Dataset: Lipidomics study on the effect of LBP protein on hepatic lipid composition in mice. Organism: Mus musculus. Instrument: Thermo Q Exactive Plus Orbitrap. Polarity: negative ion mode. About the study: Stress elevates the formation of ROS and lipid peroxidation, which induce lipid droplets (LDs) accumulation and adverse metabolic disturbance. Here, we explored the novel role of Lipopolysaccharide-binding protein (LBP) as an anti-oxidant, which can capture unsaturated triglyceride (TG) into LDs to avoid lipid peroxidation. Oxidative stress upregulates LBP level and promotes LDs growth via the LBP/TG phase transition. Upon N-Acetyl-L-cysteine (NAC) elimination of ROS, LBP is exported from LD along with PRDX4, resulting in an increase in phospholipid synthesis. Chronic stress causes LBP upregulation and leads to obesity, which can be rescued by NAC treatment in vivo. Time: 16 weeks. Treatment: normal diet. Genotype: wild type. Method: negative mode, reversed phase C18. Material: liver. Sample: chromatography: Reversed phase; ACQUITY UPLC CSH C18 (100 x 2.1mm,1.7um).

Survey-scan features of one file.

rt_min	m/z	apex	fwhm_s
4.68	592.8333	1.2e5	151
4.68	479.3169	7.7e4	12
4.68	654.8025	5.1e4	22
4.68	214.9499	4.8e4	32
4.68	462.8156	4.1e4	59
4.68	390.8683	3.8e4	44
4.68	378.8425	3.7e4	103
4.68	348.9377	3.6e4	14
4.70	482.8731	5.9e4	157
4.70	430.8586	5.5e4	197
4.70	712.8338	5.4e4	42
4.70	638.8295	4.7e4	69
4.70	502.8554	4.3e4	70
4.70	598.7899	3.9e4	26
4.70	378.8552	3.8e4	135
4.73	612.8307	4.2e4	44
4.75	346.0157	3.9e4	22
4.77	514.8310	4.0e4	24
4.79	365.8823	5.8e4	98
4.79	608.8059	5.2e4	11
4.79	307.8537	4.7e4	16
4.81	336.8564	5.0e4	14
4.84	440.8859	2.6e5	230
4.84	478.8488	3.7e4	7
4.86	576.8604	1.5e5	109
4.86	282.2499	4.1e4	56
4.88	497.8616	4.0e4	88
4.90	686.8346	4.5e4	44
4.90	301.5402	4.1e4	36
4.90	257.2102	4.1e4	109
4.95	248.8980	1.7e5	268
4.95	718.7871	3.6e4	42
4.97	604.8065	3.7e4	24
5.01	247.8079	1.5e5	24
5.04	249.8059	7.3e4	114
5.04	253.1427	3.9e4	205
5.06	371.2791	8.6e4	14
5.06	588.8341	4.3e4	85
5.06	514.8149	4.3e4	43
5.06	253.1062	3.9e4	89
5.06	307.8538	3.8e4	28
5.08	438.8711	3.7e4	38
5.11	221.8405	3.6e4	40
5.15	214.9494	4.4e4	9
5.15	294.8832	4.3e4	198
5.17	384.8724	9.4e4	206
5.17	438.2631	6.3e4	18
5.17	257.1011	4.5e4	179
5.19	336.8563	1.1e5	4
5.19	303.1427	3.8e4	87
5.19	412.8492	3.8e4	46
5.22	215.0237	4.9e4	59
5.22	270.8890	3.8e4	40
5.22	496.9459	3.7e4	44
5.22	223.0957	3.6e4	63
5.24	923.5005	1.5e5	15
5.24	945.4829	5.0e4	15
5.24	301.5442	4.3e4	77
5.24	805.5050	3.9e4	5
5.31	762.5309	1.4e5	8
5.31	804.5022	8.3e4	9
5.31	301.5429	3.8e4	20
5.33	341.3036	9.5e4	9
5.35	215.9859	4.0e4	48
5.35	249.1476	3.6e4	79
5.37	214.9923	4.5e4	44
5.37	336.8563	4.0e4	9
5.37	316.0341	3.8e4	134
5.37	518.8296	3.7e4	9
5.42	598.7890	4.8e4	20
5.44	214.9522	4.4e4	44
5.44	378.8424	3.6e4	27
5.46	296.2292	4.0e4	84
5.51	513.3399	4.3e4	56
5.51	267.9426	3.7e4	23
5.53	543.4260	5.6e4	5
5.53	570.4452	4.9e4	7
5.53	248.0544	3.8e4	19
5.55	635.3620	1.2e5	8
5.55	553.4556	1.2e5	8
5.55	323.9762	5.0e4	118
5.55	762.5300	4.5e4	7
5.55	335.0587	4.5e4	94
5.60	792.7908	3.8e4	8
5.62	478.8485	3.8e4	56
5.66	472.8305	1.3e5	5
5.66	252.7758	5.1e4	12
5.66	614.8247	4.6e4	63
5.66	446.8286	4.4e4	63
5.66	518.8288	4.1e4	36
5.66	307.8537	3.7e4	21
5.69	275.1481	5.4e4	28
5.69	217.1059	4.6e4	40
5.71	214.9494	5.0e4	44
5.71	546.8356	3.8e4	60
5.75	803.5261	6.0e4	5
5.77	472.3329	3.6e4	19
5.80	245.1012	4.4e4	41
5.80	515.8925	4.3e4	68
5.80	527.3552	3.7e4	27
5.82	223.0957	4.3e4	48
5.82	580.8625	4.2e4	16
5.82	530.8020	4.1e4	9
5.82	201.0362	3.6e4	15
5.84	653.4590	4.6e4	8
5.84	215.0237	3.6e4	20
5.86	582.8106	4.4e4	12
5.86	692.8509	4.1e4	74
5.91	656.8174	5.2e4	36
5.91	215.9858	4.0e4	25
5.91	588.4274	4.0e4	5
5.91	724.8065	3.8e4	8
5.93	933.4852	1.3e5	7
5.93	1001.4725	6.2e4	7
5.93	520.8478	5.8e4	31
5.93	222.9818	4.1e4	37
5.95	604.8066	4.9e4	90
5.95	225.9582	4.1e4	123
5.98	436.8744	1.1e5	186
5.98	835.5482	5.7e4	11
5.98	253.1426	3.7e4	62
5.98	506.8587	3.6e4	11
6.00	215.1634	4.2e4	167
6.04	834.5458	8.6e4	16
6.04	486.3485	5.3e4	58
6.04	215.0668	4.6e4	80
6.06	244.8862	5.5e4	160
6.06	686.8338	5.2e4	110
6.06	370.8838	4.9e4	170
6.09	590.4424	7.4e4	16
6.11	791.4821	5.7e4	8
6.13	741.3770	1.2e5	7
6.13	289.8834	6.1e4	122
6.13	656.8183	5.7e4	34
6.13	672.8545	5.3e4	25
6.13	507.8725	4.6e4	105
6.15	428.9588	5.9e4	119
6.15	301.5409	5.2e4	80
6.15	447.9058	5.0e4	104
6.15	298.9998	3.7e4	44
6.18	214.9517	4.5e4	28
6.18	566.8993	4.0e4	40
6.20	841.4974	1.3e5	7
6.22	694.4254	4.3e4	8
6.24	277.9711	3.8e4	36
6.24	215.9860	3.8e4	13
6.26	371.8984	8.2e4	239
6.26	867.5117	6.2e4	7
6.26	545.1998	4.9e4	5
6.26	646.8525	4.9e4	109
6.26	672.7928	4.5e4	133
6.26	264.9326	4.5e4	76
6.26	491.3563	4.5e4	34
6.26	214.9923	3.7e4	27
6.26	233.9286	3.6e4	11
6.26	270.8891	3.5e4	25
6.29	915.5931	1.1e5	7
6.29	283.2623	1.1e5	12
6.29	572.8497	9.1e4	134
6.29	951.5703	6.4e4	7
6.29	469.2189	5.1e4	7
6.29	239.9476	3.6e4	32
6.31	961.5986	6.7e4	5
6.31	243.9450	4.1e4	227
6.33	379.0802	5.0e4	114
6.33	614.8256	4.8e4	58
6.33	281.2102	4.4e4	66
6.33	336.8562	3.8e4	11
6.36	602.4426	2.0e5	8
6.36	560.4322	1.3e5	7
6.36	579.3871	9.9e4	7
6.36	439.8854	8.1e4	59
6.38	885.4844	1.1e5	5
6.38	433.8698	4.2e4	78
6.38	461.8788	3.7e4	9
6.40	923.4994	6.1e4	8
6.40	433.3422	5.7e4	21
6.40	523.0858	4.3e4	74
6.42	300.8999	8.1e4	223
6.42	470.8691	3.8e4	19
6.45	718.7870	4.5e4	78
6.47	301.5445	4.0e4	8
6.47	580.8618	3.9e4	15
6.49	505.3292	2.2e5	9
6.49	587.2359	1.2e5	8
6.49	243.0856	4.5e4	249
6.49	215.9858	4.0e4	32
6.51	406.8777	4.7e4	92
6.51	401.9228	4.2e4	8
6.51	282.2499	3.9e4	92
6.53	322.9018	1.4e5	192
6.53	296.8883	3.9e4	32
6.56	832.5333	7.7e4	8
6.56	238.8686	4.6e4	110
6.56	740.7801	3.6e4	15
6.58	536.8805	9.5e4	161
6.58	259.1165	4.6e4	15
6.58	374.8433	3.6e4	12
6.60	443.8624	6.1e4	81
6.65	793.4981	1.1e5	7
6.65	443.8279	4.2e4	30
6.65	215.0643	3.8e4	11
6.65	257.2102	3.5e4	42
6.67	634.8209	6.9e4	203
6.69	867.5125	1.2e5	7
6.69	691.4242	1.1e5	5
6.69	843.5128	5.5e4	8
6.69	599.4889	5.3e4	5
6.69	522.8310	3.7e4	15
6.69	412.8492	3.7e4	48
6.71	462.8755	2.6e5	290
6.71	472.8305	2.3e5	5
6.71	299.9169	2.2e5	12
6.71	435.8909	1.6e5	30
6.71	384.8592	1.5e5	187
6.71	540.8179	1.4e5	9
6.71	503.8779	1.1e5	11
6.71	252.7758	1.1e5	8
6.71	609.5178	1.0e5	5
6.71	390.8674	9.0e4	8
6.71	410.8618	8.8e4	31
6.71	316.8725	7.8e4	78
6.71	361.8873	7.1e4	32
6.71	854.4924	6.7e4	8
6.71	608.8062	6.0e4	12
6.71	262.7669	5.9e4	24
6.71	417.8517	5.8e4	15
6.71	586.8165	5.1e4	19
6.71	411.8783	5.1e4	150
6.71	254.7729	5.0e4	27
6.71	392.8932	4.7e4	112
6.71	324.9217	4.5e4	32
6.71	546.8352	4.4e4	43
6.71	225.8954	3.9e4	160
6.71	464.8762	3.7e4	30
6.71	253.1790	3.7e4	22
6.71	233.9285	3.6e4	21
6.73	395.9055	3.9e4	191
6.73	682.8142	3.7e4	46
6.76	582.8774	2.2e5	182
6.76	276.7972	1.9e5	100
6.76	492.8953	6.7e4	39
6.76	728.8071	5.1e4	101
6.76	334.8953	4.5e4	128
6.76	225.1476	4.1e4	165
6.78	498.8460	7.8e4	276
6.78	458.8767	6.6e4	133
6.78	708.8243	5.6e4	74
6.78	734.8246	5.6e4	128
6.78	662.8336	4.6e4	22
6.78	616.4580	4.4e4	5
6.78	264.9326	4.1e4	66
6.80	336.9392	6.0e4	131
6.80	314.9304	5.2e4	138
6.80	472.3330	5.2e4	50
6.80	454.8439	4.7e4	35
6.80	312.8734	4.7e4	84
6.80	724.8681	4.3e4	68
6.83	769.4980	1.5e5	7
6.83	368.8866	1.3e5	203
6.83	400.9064	9.5e4	163
6.83	460.3270	3.9e4	54
6.83	316.0340	3.6e4	107
6.85	855.4982	2.1e5	11
6.85	335.0586	3.6e4	44
6.85	306.0744	3.6e4	32
6.87	240.9266	5.7e4	108
6.87	905.5140	5.2e4	8
6.89	718.8507	6.7e4	73
6.89	526.8641	5.3e4	40
6.89	512.8749	5.0e4	85
6.89	587.2357	4.0e4	19
6.89	256.2343	4.0e4	15
6.91	624.8643	6.6e4	112
6.91	214.9507	5.1e4	38
6.91	740.7802	3.7e4	18
6.94	375.8753	5.9e4	26
6.94	289.1272	4.9e4	71
6.94	453.9229	4.3e4	96
6.94	222.9817	4.0e4	20
6.94	232.9298	3.8e4	11
6.96	386.8568	6.1e4	47
6.98	211.8808	1.7e5	151
6.98	672.8553	4.3e4	38
6.98	619.4773	4.3e4	5
6.98	792.7881	3.7e4	9
7.00	588.6874	6.5e4	31
7.03	831.4982	1.9e5	8
7.03	830.4936	9.0e4	9
7.03	325.9040	4.1e4	86
7.05	294.9512	1.3e5	258
7.05	332.9195	8.5e4	138
7.05	536.8189	5.0e4	15
7.07	374.9039	1.4e5	90
7.07	640.8372	7.5e4	54
7.07	431.2620	4.0e4	18
7.07	296.8882	3.6e4	54
7.12	400.8449	6.5e4	73
7.12	949.5001	6.4e4	8
7.12	507.8724	4.5e4	47
7.12	521.9095	4.5e4	11
7.12	412.8492	3.7e4	42
7.14	574.4476	1.2e5	7
7.14	616.4581	6.9e4	5
7.14	257.1012	4.9e4	105
7.14	269.0860	4.1e4	53
7.16	504.8619	1.1e5	135
7.16	862.5766	4.7e4	12
7.16	385.9362	4.4e4	121
7.18	550.8602	8.1e4	32
7.18	704.4463	6.6e4	5
7.18	496.9460	6.0e4	108
7.18	724.8021	4.5e4	18
7.18	588.8336	3.8e4	11
7.18	209.1164	3.6e4	32
7.21	666.8375	8.2e4	88
7.21	520.8314	5.0e4	51
7.23	598.8504	1.6e5	157
7.23	887.5003	1.3e5	7
7.23	566.8334	8.3e4	140
7.23	498.9123	5.8e4	42
7.23	608.8062	4.6e4	36
7.23	390.8672	4.4e4	16
7.23	806.4920	4.0e4	13
7.23	429.8738	3.8e4	24
7.23	264.8704	3.7e4	39
7.25	442.8912	1.4e5	113
7.25	289.8834	4.6e4	70
7.27	857.5139	2.5e5	8
7.27	780.4775	9.4e4	8
7.27	390.8893	9.2e4	145
7.27	578.8653	7.8e4	86
7.27	468.8320	5.4e4	85
7.27	311.9322	3.6e4	31
7.30	203.0906	3.7e4	81
7.30	301.5398	3.6e4	24
7.32	306.9169	1.8e5	161
7.32	226.9641	1.7e5	116
7.32	618.4737	1.6e5	9
7.32	556.8772	7.8e4	81
7.32	488.8902	6.6e4	63
7.32	743.4827	6.1e4	8
7.32	652.4515	4.4e4	5
7.34	254.9150	2.1e5	267
7.34	530.8627	2.0e5	229
7.34	694.4256	7.7e4	5
7.36	660.8200	7.5e4	54
7.36	664.4153	5.4e4	5
7.36	918.5264	5.3e4	8
7.36	1438.7538	5.2e4	5
7.36	253.1062	3.8e4	53
7.39	848.5398	2.4e5	8
7.39	650.8644	1.1e5	153
7.39	656.8813	8.3e4	73
7.39	262.7669	3.8e4	34
7.41	704.4467	1.1e5	7
7.41	402.8822	1.1e5	184
7.41	916.5266	7.4e4	5
7.41	604.8683	7.3e4	119
7.41	901.5381	5.3e4	5
7.41	215.0661	5.3e4	48
7.43	869.5127	5.7e4	9
7.43	702.8078	5.3e4	98
7.43	271.1534	4.2e4	51
7.45	362.9384	1.5e5	253
7.45	614.8249	4.4e4	19
7.48	438.8709	4.5e4	9
7.48	724.8680	4.4e4	8
7.50	822.5256	2.0e5	8
7.50	588.8944	1.7e5	135
7.50	510.8781	1.3e5	69
7.50	1167.6936	1.2e5	7
7.50	468.8934	1.1e5	156
7.50	214.9982	1.1e5	141
7.50	444.8882	5.9e4	37
7.50	656.8177	5.5e4	45
7.50	692.8510	5.5e4	58
7.50	672.8555	5.1e4	35
7.50	404.9264	4.8e4	84
7.52	1151.6994	2.1e5	7
7.52	795.5139	1.6e5	5
7.52	232.9129	7.0e4	25
7.52	430.9250	6.9e4	87
7.52	396.8893	6.6e4	7
7.52	376.9009	6.3e4	55
7.52	558.9158	5.3e4	15
7.52	279.8547	5.2e4	128
7.52	269.1377	4.3e4	31
7.52	792.7902	3.6e4	24
7.52	282.2499	3.6e4	19
7.54	798.5248	1.3e5	8
7.54	724.8039	4.5e4	31
7.54	260.8713	3.7e4	13
7.56	769.4981	2.4e5	5
7.56	892.5276	2.0e5	5
7.56	719.5302	8.4e4	7
7.56	960.5132	7.8e4	5
7.56	588.8217	4.6e4	8
7.56	281.1738	3.9e4	93
7.56	253.1426	3.6e4	22
